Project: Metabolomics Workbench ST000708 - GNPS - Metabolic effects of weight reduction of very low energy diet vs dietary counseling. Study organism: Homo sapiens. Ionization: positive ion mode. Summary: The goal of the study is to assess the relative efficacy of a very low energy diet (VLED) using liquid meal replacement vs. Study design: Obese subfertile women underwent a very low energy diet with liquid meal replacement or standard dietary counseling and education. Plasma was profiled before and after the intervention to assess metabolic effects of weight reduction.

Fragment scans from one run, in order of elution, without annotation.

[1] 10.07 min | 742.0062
577.849 28
659.928 11
742.004 100

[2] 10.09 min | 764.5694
102.129 7
579.532 60
764.561 100

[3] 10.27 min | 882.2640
576.796 1
577.812 18
578.813 20
579.822 13
580.827 8
581.837 2
609.869 9
610.878 8
611.879 7
612.887 5
613.879 1
882.270 100

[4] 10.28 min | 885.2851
579.826 3
580.828 31
581.832 19
582.843 2
612.887 17
613.892 8
885.286 100

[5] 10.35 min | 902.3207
596.855 4
597.861 60
598.865 5
613.889 34
902.320 100

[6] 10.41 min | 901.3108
596.851 33
597.863 17
611.868 1
612.883 15
613.885 9
901.314 100

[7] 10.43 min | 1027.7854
207.027 4
266.997 7
281.043 4
281.050 6
282.061 9
341.011 8
341.046 2
355.071 40
355.088 5
356.073 4
371.098 31
371.133 2
372.097 3
429.070 4
429.090 9
431.085 2
445.095 8
445.126 11
446.116 4
613.883 6
922.281 10
922.334 16
923.312 17
975.225 4
975.276 14
987.326 4
997.747 2
997.798 7
1027.793 100

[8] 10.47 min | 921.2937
613.889 4
614.893 11
615.896 19
616.899 17
632.855 1
921.300 100

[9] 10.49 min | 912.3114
606.844 3
607.852 27
608.859 32
609.864 29
610.870 21
611.876 16
612.881 10
613.888 4
912.311 100

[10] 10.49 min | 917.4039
611.877 22
612.883 100
613.889 74
614.894 14

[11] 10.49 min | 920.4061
613.890 36
614.893 86
615.896 100
616.898 6

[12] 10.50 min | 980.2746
88.113 2
221.084 1
281.051 4
355.066 4
429.088 6
503.104 5
613.868 1
920.284 2
921.272 2
922.300 25
963.249 2
963.712 5
980.267 100

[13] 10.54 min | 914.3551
608.859 8
609.863 92
610.870 100
611.875 76
612.880 46
613.890 17

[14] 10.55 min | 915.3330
609.866 3
610.870 31
611.877 32
612.883 19
613.890 7
915.328 100

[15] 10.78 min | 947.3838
610.868 7
611.873 10
612.887 7
613.901 1
641.913 1
642.926 18
643.934 18
644.937 10
645.944 3
947.383 100

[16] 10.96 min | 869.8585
579.531 12
580.535 55
581.538 100
582.541 83

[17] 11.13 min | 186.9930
85.946 6
104.993 100
127.957 36
169.966 55
186.994 61

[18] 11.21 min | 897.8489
579.532 2
580.533 6
581.538 13
582.540 10
608.566 11
609.569 27
610.574 22
897.852 100

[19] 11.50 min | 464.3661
74.098 73
88.112 9
223.065 4
341.008 5
341.024 7
342.017 5
343.015 28
429.090 8
431.087 24
447.119 48
464.370 100

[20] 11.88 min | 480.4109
88.113 100
89.117 39

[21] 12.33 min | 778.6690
193.017 4
221.047 21
461.288 6
473.328 31
725.605 10
743.619 100
761.629 9

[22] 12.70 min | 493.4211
102.128 100
103.132 26
364.173 6
420.234 5
476.299 10

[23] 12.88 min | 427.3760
88.111 6
121.101 4
139.110 12
185.117 63
203.124 7
262.980 14
315.249 3
344.977 15
344.997 7
410.292 8
410.408 5
427.372 100

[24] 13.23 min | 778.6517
193.017 4
221.047 21
461.286 6
473.326 32
725.610 11
743.618 100
761.628 8
778.655 82

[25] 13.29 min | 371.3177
59.064 51
73.047 4
83.049 7
88.114 25
101.064 36
102.131 15
111.045 39
129.054 100
147.065 13
206.991 6
208.937 6
222.968 12
241.179 45
250.960 7
259.190 32
266.995 39
267.021 10
268.258 22
354.155 20
354.343 16
355.060 18
355.071 12

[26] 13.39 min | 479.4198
88.113 100
89.117 23

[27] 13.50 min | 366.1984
88.113 59
201.045 14
263.018 6
279.091 100
366.199 32

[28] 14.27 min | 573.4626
59.063 100
253.986 26
413.268 33
415.268 82
453.187 77
513.201 27

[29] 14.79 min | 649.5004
88.113 15
562.400 100
649.500 31

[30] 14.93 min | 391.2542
149.023 100
167.034 12
279.159 7

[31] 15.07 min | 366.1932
88.113 51
201.045 13
223.103 5
263.016 4
279.093 100

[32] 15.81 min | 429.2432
88.112 3
102.130 2
182.952 1
236.938 1
264.951 1
303.005 2
308.958 5
325.025 1
341.017 2
368.977 10
368.997 1
383.333 2
383.340 1
385.010 2
429.240 100

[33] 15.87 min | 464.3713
74.098 59
88.113 8
149.026 7
223.059 3
326.980 4
341.015 5
342.014 4
343.013 25
429.090 3
431.091 26
447.116 37
464.371 100

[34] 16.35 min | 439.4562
88.113 100
102.129 12
319.122 6
352.358 13
379.263 40
421.232 24

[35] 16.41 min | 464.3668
74.099 100
88.114 12
147.069 5
149.022 5
207.028 5
223.062 7
341.021 13
343.014 36
431.088 29
447.122 47
447.342 7

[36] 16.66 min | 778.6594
193.016 5
221.047 19
461.291 7
473.328 29
725.608 10
743.618 100
761.636 7
778.656 69

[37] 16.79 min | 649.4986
88.114 15
562.400 100
649.502 36

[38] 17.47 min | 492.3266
102.128 100
307.109 5
363.169 10
419.233 6
475.295 10
492.324 4

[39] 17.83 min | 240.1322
84.082 4
85.040 35
127.086 64
149.024 11
157.976 3
198.089 12
198.125 3
223.089 4
240.134 100

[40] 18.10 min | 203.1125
82.999 100
101.009 60
102.092 4
111.004 5
143.019 13
143.055 75
203.112 24
